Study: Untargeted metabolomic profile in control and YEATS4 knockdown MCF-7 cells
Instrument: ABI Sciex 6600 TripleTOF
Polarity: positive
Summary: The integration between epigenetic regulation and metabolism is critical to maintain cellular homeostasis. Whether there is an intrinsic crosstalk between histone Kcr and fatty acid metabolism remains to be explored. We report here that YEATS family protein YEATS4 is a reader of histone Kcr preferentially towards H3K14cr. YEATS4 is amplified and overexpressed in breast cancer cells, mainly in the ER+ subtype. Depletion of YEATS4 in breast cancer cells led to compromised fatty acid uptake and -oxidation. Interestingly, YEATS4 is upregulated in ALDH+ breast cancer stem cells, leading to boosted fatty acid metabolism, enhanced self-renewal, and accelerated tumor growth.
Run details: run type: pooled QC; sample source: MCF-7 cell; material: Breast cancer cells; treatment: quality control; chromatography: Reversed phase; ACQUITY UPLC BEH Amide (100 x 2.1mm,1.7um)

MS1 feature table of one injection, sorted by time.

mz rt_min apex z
371.096 2.73 8.8e3 -
344.293 2.73 7.7e3 -
536.393 2.73 6.3e3 1
481.333 2.73 3.9e3 -
718.564 2.73 3.4e3 -
646.185 2.73 2.8e3 -
663.488 2.73 2.6e3 -
168.072 2.73 2.0e3 -
166.092 2.73 2.0e3 -
785.612 2.73 2.0e3 -
497.080 2.73 2.0e3 -
487.127 2.73 1.6e3 -
449.074 2.73 1.6e3 -
910.584 2.73 1.6e3 -
744.590 2.73 1.6e3 -
564.433 2.73 1.6e3 -
294.111 2.74 1.4e4 1
606.478 2.74 8.1e3 -
466.347 2.74 7.0e3 -
390.106 2.74 4.9e3 1
414.141 2.74 2.0e3 -
332.218 2.74 1.9e3 -
571.071 2.74 1.6e3 -
538.181 2.74 1.6e3 -
810.629 2.74 1.6e3 -
788.649 2.74 1.6e3 -
606.471 2.75 1.4e4 1
113.037 2.75 5.8e3 -
112.054 2.75 5.4e3 -
293.115 2.75 4.4e3 -
468.085 2.75 4.4e3 -
316.261 2.75 4.2e3 -
198.155 2.75 3.7e3 -
250.997 2.75 3.6e3 -
467.348 2.75 3.5e3 -
719.598 2.75 3.5e3 -
572.061 2.75 3.2e3 -
342.276 2.75 3.2e3 -
647.535 2.75 3.0e3 -
102.130 2.75 2.5e3 -
389.106 2.75 2.2e3 -
495.082 2.75 1.9e3 -
928.639 2.75 1.9e3 -
416.101 2.75 1.8e3 -
520.360 2.76 1.2e4 1
706.566 2.76 5.4e3 1
388.238 2.76 5.1e3 -
784.622 2.76 3.5e3 -
678.539 2.76 3.3e3 1
600.355 2.76 3.0e3 -
494.082 2.76 2.1e3 -
676.035 2.76 1.9e3 -
663.480 2.76 1.8e3 -
907.570 2.76 1.5e3 -
493.084 2.76 1.5e3 -
259.101 2.76 1.5e3 -
452.331 2.77 4.2e3 -
580.454 2.77 2.2e3 -
157.080 2.77 2.0e3 -
578.439 2.78 5.3e3 -
478.349 2.78 2.9e3 1
446.067 2.78 2.0e3 -
494.841 2.78 1.7e3 -
144.085 2.79 1.5e4 -
574.342 2.79 4.6e3 1
598.409 2.79 3.8e3 -
100.938 2.79 2.3e3 -
600.341 2.79 1.9e3 -
717.583 2.80 5.1e3 -
226.089 2.80 1.9e3 -
762.624 2.80 1.5e3 -
87.046 2.81 1.2e4 -
721.616 2.81 7.6e3 1
398.160 2.81 2.9e3 1
318.194 2.81 1.8e3 -
345.233 2.81 1.7e3 -
526.314 2.81 1.7e3 -
127.077 2.81 1.7e3 -
572.329 2.82 1.6e3 1
416.352 2.82 1.5e3 1
502.311 2.83 5.2e3 1
538.408 2.83 4.0e3 1
464.331 2.83 3.2e3 1
318.312 2.83 1.5e3 -
204.130 2.84 1.1e4 -
504.326 2.84 3.2e3 1
186.119 2.84 2.8e3 -
693.581 2.84 1.9e3 -
158.122 2.85 1.5e4 -
86.098 2.85 1.8e3 -
303.185 2.86 1.2e4 1
354.158 2.86 8.3e3 1
166.077 2.86 7.9e3 -
704.553 2.86 6.4e3 -
144.084 2.86 5.3e3 -
231.121 2.86 4.7e3 -
339.303 2.86 3.3e3 1
388.241 2.86 3.0e3 1
259.119 2.86 2.8e3 -
600.354 2.86 1.5e3 1
